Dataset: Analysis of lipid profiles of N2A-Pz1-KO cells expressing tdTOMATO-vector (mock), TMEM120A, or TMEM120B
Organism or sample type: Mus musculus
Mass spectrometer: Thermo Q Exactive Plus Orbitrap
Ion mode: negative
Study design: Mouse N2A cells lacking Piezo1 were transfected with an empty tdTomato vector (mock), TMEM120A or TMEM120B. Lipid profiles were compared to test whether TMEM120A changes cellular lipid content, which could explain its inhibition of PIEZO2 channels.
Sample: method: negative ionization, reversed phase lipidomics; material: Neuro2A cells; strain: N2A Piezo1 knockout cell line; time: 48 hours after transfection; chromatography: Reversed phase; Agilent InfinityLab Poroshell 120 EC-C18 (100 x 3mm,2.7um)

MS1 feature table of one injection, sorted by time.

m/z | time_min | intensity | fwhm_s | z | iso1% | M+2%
718.540 | 13.56 | 1.5e5 | 7 | - | - | -
1546.184 | 13.56 | 1.4e5 | 4 | - | - | -
708.547 | 13.56 | 1.4e5 | 6 | - | - | -
1510.143 | 13.58 | 4.0e5 | 6 | 1 | 74 | -
401.319 | 13.58 | 2.0e5 | 4 | - | - | -
401.344 | 13.58 | 1.5e5 | 11 | - | - | -
780.333 | 13.58 | 1.5e5 | 7 | - | - | -
1072.893 | 13.58 | 1.3e5 | 5 | - | - | -
1456.078 | 13.58 | 1.2e5 | 4 | - | - | -
833.602 | 13.58 | 1.1e5 | 8 | - | - | -
762.568 | 13.59 | 3.7e5 | 10 | - | - | -
1499.088 | 13.59 | 3.5e5 | 9 | - | - | -
1526.140 | 13.59 | 3.0e5 | 5 | 1 | 110 | -
1586.194 | 13.59 | 2.2e5 | 3 | 1 | 114 | -
591.572 | 13.59 | 2.1e5 | 13 | - | - | -
579.394 | 13.59 | 2.1e5 | 22 | - | - | -
839.625 | 13.59 | 1.7e5 | 4 | - | - | -
1558.140 | 13.59 | 1.3e5 | 8 | 1 | 92 | -
934.639 | 13.60 | 6.3e5 | 6 | 1 | 50 | -
768.534 | 13.60 | 5.1e5 | 7 | - | - | -
851.603 | 13.60 | 4.1e5 | 13 | - | - | -
1129.746 | 13.60 | 3.6e5 | 6 | 1 | 62 | -
871.619 | 13.60 | 3.0e5 | 9 | - | - | -
513.489 | 13.60 | 2.9e5 | 13 | - | - | -
914.651 | 13.60 | 2.3e5 | 6 | - | - | -
1571.197 | 13.60 | 2.1e5 | 7 | 1 | 49 | -
920.625 | 13.60 | 2.0e5 | 17 | - | - | -
650.404 | 13.60 | 1.7e5 | 17 | - | - | -
765.568 | 13.60 | 9.7e4 | 7 | - | - | -
792.547 | 13.62 | 4.4e5 | 5 | - | - | -
1163.753 | 13.62 | 3.6e5 | 11 | - | - | -
952.290 | 13.62 | 3.6e5 | 10 | 1 | 43 | -
313.078 | 13.62 | 3.3e5 | 19 | - | - | -
396.393 | 13.62 | 3.1e5 | 19 | - | - | -
430.871 | 13.62 | 2.5e5 | 41 | - | - | -
1536.157 | 13.63 | 6.0e5 | 8 | 1 | 110 | -
884.603 | 13.63 | 2.0e5 | 9 | 1 | 57 | -
445.351 | 13.63 | 1.7e5 | 7 | - | - | -
534.000 | 13.63 | 1.5e5 | 27 | - | - | -
982.601 | 13.63 | 1.5e5 | 7 | - | - | -
